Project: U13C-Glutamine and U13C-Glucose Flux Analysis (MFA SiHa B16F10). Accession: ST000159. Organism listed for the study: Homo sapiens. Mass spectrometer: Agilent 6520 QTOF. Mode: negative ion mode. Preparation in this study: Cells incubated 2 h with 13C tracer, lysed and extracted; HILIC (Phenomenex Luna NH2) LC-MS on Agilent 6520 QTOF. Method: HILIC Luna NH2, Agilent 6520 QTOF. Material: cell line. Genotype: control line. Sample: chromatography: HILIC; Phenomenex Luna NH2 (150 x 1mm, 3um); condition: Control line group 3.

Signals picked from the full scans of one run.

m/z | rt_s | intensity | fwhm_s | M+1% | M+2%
309.279 | 223 | 3.2e3 | 23 | - | -
311.293 | 223 | 1.9e3 | 24 | - | -
477.101 | 223 | 1.1e3 | 35 | - | -
563.221 | 223 | 1.1e3 | 34 | - | -
729.525 | 223 | 1.1e3 | 38 | - | -
792.548 | 223 | 1.1e3 | 22 | - | -
832.650 | 224 | 1.9e3 | 24 | - | -
271.227 | 224 | 1.5e3 | 25 | - | -
465.311 | 224 | 1.4e3 | 25 | - | -
841.558 | 224 | 1.2e3 | 56 | - | -
740.535 | 225 | 1.7e3 | 34 | - | -
299.139 | 225 | 1.5e3 | 4 | - | -
339.326 | 225 | 1.2e3 | 16 | - | -
495.355 | 225 | 1.1e3 | 14 | - | -
461.308 | 225 | 1.1e3 | 10 | - | -
487.299 | 225 | 1.0e3 | 19 | - | -
862.622 | 225 | 1.0e3 | 17 | 51 | -
833.624 | 226 | 1.7e3 | 18 | - | -
757.547 | 226 | 1.6e3 | 23 | - | -
227.029 | 226 | 1.4e3 | 10 | - | -
486.281 | 226 | 1.0e3 | 24 | - | -
265.148 | 227 | 3.2e3 | 85 | - | -
780.555 | 227 | 3.0e3 | 30 | - | -
756.546 | 227 | 1.4e3 | 28 | - | -
744.510 | 227 | 1.0e3 | 17 | - | -
759.544 | 228 | 3.1e3 | 9 | - | -
227.098 | 228 | 2.9e3 | 44 | - | -
131.042 | 228 | 2.6e3 | 38 | - | -
553.189 | 228 | 1.6e3 | 68 | - | -
120.043 | 228 | 1.4e3 | 7 | - | -
245.096 | 228 | 1.3e3 | 45 | - | -
660.458 | 228 | 1.2e3 | 28 | - | -
714.505 | 228 | 1.2e3 | 36 | 56 | -
300.201 | 228 | 1.1e3 | 13 | - | -
704.573 | 228 | 1.1e3 | 31 | - | -
170.079 | 228 | 1.1e3 | 51 | - | -
741.538 | 228 | 1.1e3 | 28 | 75 | -
277.216 | 228 | 1.1e3 | 15 | - | -
724.506 | 229 | 2.2e3 | 45 | - | -
241.071 | 229 | 1.3e3 | 18 | - | -
853.566 | 229 | 1.1e3 | 22 | - | -
152.034 | 229 | 9.8e2 | 7 | - | -
558.211 | 230 | 3.0e3 | 56 | - | -
267.232 | 230 | 2.0e3 | 22 | - | -
804.559 | 230 | 1.6e3 | 25 | - | -
840.560 | 230 | 1.6e3 | 36 | - | -
435.296 | 230 | 1.5e3 | 20 | - | -
465.308 | 231 | 1.9e3 | 11 | - | -
760.534 | 231 | 1.5e3 | 8 | - | -
286.102 | 231 | 1.1e3 | 14 | - | -
859.614 | 232 | 2.0e3 | 17 | 70 | -
465.167 | 232 | 1.6e3 | 19 | - | -
439.302 | 232 | 1.5e3 | 13 | - | -
188.011 | 232 | 1.4e3 | 19 | - | -
242.218 | 232 | 1.2e3 | 11 | - | -
287.001 | 232 | 1.1e3 | 14 | - | -
343.160 | 232 | 1.0e3 | 6 | - | -
312.163 | 233 | 3.3e3 | 33 | - | -
351.220 | 233 | 3.2e3 | 20 | 30 | -
199.078 | 233 | 1.3e3 | 38 | - | -
909.621 | 233 | 1.3e3 | 10 | - | -
618.483 | 233 | 1.1e3 | 25 | - | -
758.571 | 234 | 3.0e3 | 26 | - | -
297.244 | 234 | 3.0e3 | 23 | 24 | -
187.081 | 234 | 2.6e3 | 15 | - | -
537.315 | 234 | 1.5e3 | 26 | 54 | -
351.124 | 234 | 1.1e3 | 20 | - | -
439.297 | 235 | 1.6e3 | 10 | - | -
226.018 | 235 | 1.5e3 | 20 | - | -
560.207 | 235 | 1.2e3 | 12 | - | -
209.073 | 235 | 1.0e3 | 28 | - | -
814.557 | 236 | 3.0e3 | 35 | 50 | -
254.220 | 236 | 2.6e3 | 21 | - | -
180.063 | 236 | 2.3e3 | 27 | - | -
243.070 | 236 | 1.8e3 | 22 | - | -
222.050 | 236 | 1.2e3 | 37 | - | -
228.066 | 236 | 1.2e3 | 13 | - | -
835.658 | 236 | 1.0e3 | 19 | - | -
299.137 | 237 | 2.6e3 | 10 | - | -
214.096 | 237 | 2.5e3 | 26 | - | -
555.273 | 238 | 2.7e3 | 30 | 41 | -
482.170 | 238 | 2.2e3 | 24 | - | -
475.133 | 238 | 1.9e3 | 64 | - | -
829.623 | 238 | 1.3e3 | 10 | - | -
203.002 | 238 | 1.1e3 | 12 | - | -
404.139 | 239 | 1.7e3 | 50 | - | -
368.117 | 239 | 1.6e3 | 15 | - | -
566.204 | 239 | 1.5e3 | 27 | - | -
864.577 | 239 | 1.3e3 | 19 | - | -
353.048 | 240 | 1.8e3 | 25 | - | -
557.285 | 240 | 1.5e3 | 21 | - | -
255.088 | 240 | 1.3e3 | 23 | - | -
131.195 | 240 | 1.0e3 | 41 | - | -
712.491 | 241 | 3.0e3 | 29 | 49 | -
220.051 | 241 | 3.0e3 | 96 | - | -
299.134 | 241 | 2.2e3 | 9 | 31 | -
447.134 | 241 | 1.2e3 | 26 | - | -
535.304 | 241 | 1.2e3 | 23 | - | -
376.144 | 242 | 2.3e3 | 37 | - | -
567.202 | 242 | 2.2e3 | 77 | - | -
